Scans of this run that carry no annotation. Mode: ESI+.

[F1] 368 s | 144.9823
[62.9300] 23
[100.0763] 12
[103.9561] 5
[121.9665] 100

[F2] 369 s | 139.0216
[56.9658] 11
[76.9991] 15
[86.0044] 44
[95.0095] 13
[107.0005] 41
[116.0057] 100
[116.9724] 4
[125.0109] 9

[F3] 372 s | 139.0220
[56.9660] 11
[76.9993] 12
[86.0046] 41
[95.0098] 11
[107.0008] 34
[116.0061] 100
[125.0112] 8

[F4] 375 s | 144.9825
[62.9301] 24
[100.0764] 13
[100.1129] 4
[103.9561] 5
[121.9667] 100

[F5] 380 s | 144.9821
[62.9299] 24
[100.0762] 12
[100.1125] 5
[103.9559] 5
[121.9664] 100

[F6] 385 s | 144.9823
[62.9300] 22
[100.0763] 11
[100.1127] 5
[103.9561] 5
[121.9665] 100

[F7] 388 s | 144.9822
[62.9301] 23
[100.0764] 12
[100.1128] 5
[103.9562] 5
[121.9667] 100

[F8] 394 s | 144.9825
[62.9300] 24
[100.0763] 10
[100.1127] 4
[103.9561] 5
[121.9666] 100

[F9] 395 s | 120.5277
[56.9657] 6
[63.9986] 7
[76.9990] 24
[79.0219] 46
[86.0042] 100
[95.0094] 30

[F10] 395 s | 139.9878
[57.9357] 19
[74.0973] 9
[86.0042] 6
[87.0021] 4
[107.9982] 5
[108.9949] 5
[116.0058] 7
[116.9722] 100
[117.0034] 19

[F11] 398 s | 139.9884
[57.9360] 18
[74.0975] 10
[86.0046] 7
[107.9985] 5
[108.9959] 5
[116.0061] 5
[116.9727] 100
[117.0039] 18
[139.9884] 4

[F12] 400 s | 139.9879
[57.9358] 18
[74.0974] 8
[86.0044] 5
[107.9985] 5
[108.9946] 4
[116.9724] 100
[117.0034] 14

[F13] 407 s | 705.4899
[138.0287] 12
[139.0361] 12
[211.0578] 27
[333.1658] 10
[378.8489] 18
[378.8883] 16
[463.2619] 25
[617.3999] 89
[687.4739] 13
[705.4970] 100

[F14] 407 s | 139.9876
[57.9357] 18
[74.0971] 9
[116.9721] 100

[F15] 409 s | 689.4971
[67.0549] 5
[91.9790] 7
[211.0580] 8
[250.2613] 5
[535.3608] 9
[601.4058] 29
[645.1497] 5
[671.4811] 20
[689.4989] 100

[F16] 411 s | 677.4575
[138.0288] 19
[211.0572] 22
[378.8660] 11
[378.9064] 11
[407.2789] 9
[519.3652] 51
[573.4091] 39
[631.4154] 21
[643.4503] 28
[677.4592] 100

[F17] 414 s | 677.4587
[519.3654] 100
[563.3907] 20
[613.4094] 9
[631.4153] 23
[643.4505] 5
[677.4586] 85

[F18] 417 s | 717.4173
[62.9459] 3
[82.0232] 3
[170.1062] 4
[338.9668] 4
[378.8230] 7
[378.8656] 12
[403.1758] 30
[461.1787] 62
[717.4173] 100

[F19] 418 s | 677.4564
[50.8954] 5
[313.2751] 7
[517.3510] 14
[519.3661] 16
[559.3950] 14
[643.4541] 12
[677.4622] 100

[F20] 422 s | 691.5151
[138.0293] 6
[161.9961] 5
[211.0578] 9
[228.0575] 4
[377.2633] 5
[378.8471] 11
[378.8879] 12
[449.2945] 5
[561.3748] 17
[691.5150] 100

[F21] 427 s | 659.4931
[89.0605] 28
[99.1030] 21
[378.8318] 61
[378.8740] 42
[378.9186] 20
[417.2261] 74
[501.3928] 26
[590.4857] 27
[613.4108] 100
[641.4735] 24

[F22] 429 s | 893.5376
[83.9768] 4
[231.0748] 4
[378.8322] 6
[378.8733] 12
[378.9189] 4
[382.7975] 3
[387.1414] 13
[389.1568] 8
[447.1630] 20
[893.5380] 100

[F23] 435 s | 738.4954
[111.0442] 37
[125.0598] 16
[135.1167] 16
[145.1012] 8
[163.1115] 20
[181.1222] 100
[563.4400] 6
[577.3214] 5
[647.4035] 5
[703.4627] 26

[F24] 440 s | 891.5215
[115.0580] 5
[289.1026] 6
[329.7367] 7
[378.8553] 15
[378.8958] 21
[378.9467] 10
[704.6314] 6
[871.6613] 7
[891.5171] 100

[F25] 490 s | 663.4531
[57.0708] 44
[251.0478] 5
[327.0779] 100
[383.1399] 82
[439.1431] 4
[439.2031] 81
[495.2654] 100
[551.3275] 47
[607.3906] 78
[663.4529] 76

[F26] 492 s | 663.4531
[57.0708] 28
[327.0779] 63
[378.8769] 9
[383.1400] 58
[439.2030] 65
[495.2658] 100
[551.3286] 37
[607.3903] 59
[663.4519] 68

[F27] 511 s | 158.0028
[63.0032] 6
[78.9980] 31
[97.0084] 32
[106.9927] 85
[125.0031] 100

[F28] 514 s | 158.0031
[63.0031] 7
[78.9978] 32
[97.0082] 32
[106.9925] 83
[125.0028] 100

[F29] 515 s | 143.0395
[60.9874] 8
[78.9978] 12
[79.0186] 9
[84.9604] 6
[97.0081] 19
[102.0135] 9
[113.9641] 5
[114.9660] 5
[120.0239] 100

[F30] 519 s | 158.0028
[63.0032] 4
[78.9979] 27
[97.0083] 32
[106.9926] 67
[125.0029] 100

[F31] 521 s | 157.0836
[53.9400] 35
[61.0116] 23
[70.9427] 12
[79.0220] 100
[116.0058] 10
[126.9556] 39
[133.9502] 18
[144.9661] 17
[151.9606] 10
[157.0837] 63

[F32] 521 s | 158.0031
[63.0031] 4
[78.9979] 26
[97.0083] 35
[106.9926] 62
[111.9689] 5
[125.0029] 100

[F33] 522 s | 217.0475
[61.0118] 37
[79.0223] 28
[84.9606] 55
[139.0011] 5
[156.9753] 12
[157.0114] 100
[174.9852] 54
[193.9800] 6
[211.9909] 4
[217.0478] 33

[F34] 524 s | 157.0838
[53.9401] 21
[61.0117] 19
[70.9428] 7
[79.0221] 100
[115.9647] 8
[116.0059] 7
[126.9558] 20
[133.9504] 8
[144.9662] 12
[157.0839] 48

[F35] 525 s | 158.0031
[63.0031] 4
[78.9979] 26
[97.0083] 38
[106.9925] 61
[111.9689] 6
[125.0029] 100

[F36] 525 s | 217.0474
[61.0116] 32
[79.0221] 27
[84.9604] 47
[157.0110] 100
[174.9851] 43
[193.9798] 12
[217.0468] 31

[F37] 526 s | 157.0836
[53.9400] 14
[61.0116] 15
[79.0220] 100
[126.9555] 11
[133.9503] 6
[144.9661] 6
[157.0836] 27

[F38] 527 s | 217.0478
[61.0117] 41
[79.0220] 29
[84.9605] 45
[156.9748] 7
[157.0113] 100
[174.9852] 50
[206.9675] 5
[211.9898] 4
[217.0475] 36

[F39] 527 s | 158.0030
[78.9979] 23
[97.0082] 33
[106.9925] 53
[111.9689] 7
[125.0029] 100

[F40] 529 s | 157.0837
[53.9400] 7
[61.0115] 11
[79.0219] 100
[116.0057] 5
[126.9555] 8
[157.0836] 22

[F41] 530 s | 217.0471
[61.0117] 32
[79.0221] 14
[84.9606] 44
[156.9753] 6
[157.0114] 100
[174.9852] 47
[217.0480] 34

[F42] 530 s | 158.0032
[78.9980] 22
[97.0084] 34
[106.9926] 52
[111.9690] 6
[125.0030] 100

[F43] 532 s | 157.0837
[53.9401] 7
[61.0117] 11
[63.9987] 4
[79.0221] 100
[116.0059] 4
[126.9558] 6
[157.0838] 20

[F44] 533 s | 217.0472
[61.0116] 30
[79.0220] 25
[84.9606] 42
[114.0356] 4
[156.9753] 5
[157.0114] 100
[174.9853] 42
[193.9789] 5
[217.0475] 34

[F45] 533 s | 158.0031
[78.9979] 23
[97.0083] 35
[106.9925] 56
[111.9689] 7
[125.0029] 100

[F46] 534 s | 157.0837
[53.9401] 6
[61.0117] 9
[79.0220] 100
[126.9557] 5
[157.0838] 16

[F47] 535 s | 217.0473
[61.0117] 38
[79.0222] 27
[84.9606] 41
[139.0010] 10
[156.9747] 6
[157.0114] 100
[174.9854] 39
[217.0480] 34

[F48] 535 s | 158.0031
[78.9979] 20
[97.0083] 34
[106.9925] 47
[111.9689] 7
[125.0029] 100

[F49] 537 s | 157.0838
[61.0117] 7
[79.0221] 100
[126.9558] 4
[157.0838] 12

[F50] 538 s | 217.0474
[61.0117] 32
[79.0221] 12
[84.9606] 23
[139.0008] 7
[157.0115] 100
[174.9856] 26
[217.0469] 22

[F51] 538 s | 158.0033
[78.9978] 20
[97.0082] 37
[106.9925] 48
[111.9688] 6
[125.0028] 100

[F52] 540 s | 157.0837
[61.0117] 7
[63.9987] 4
[79.0221] 100
[116.0058] 4
[157.0838] 13

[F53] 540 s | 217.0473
[61.0117] 33
[79.0221] 19
[84.9606] 29
[156.9749] 6
[157.0114] 100
[174.9855] 34
[217.0478] 23

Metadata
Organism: Tabernaemontana coffeoides
MS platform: Q Exactive
Study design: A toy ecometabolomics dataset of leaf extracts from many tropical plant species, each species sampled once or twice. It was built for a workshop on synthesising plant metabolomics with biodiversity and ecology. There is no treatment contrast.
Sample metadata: extract: ethyl acetate (100%); material: leaves; method: Q Exactive, reverse phase C18, ESI positive
Title: sdiv ecometabolomics toydataset
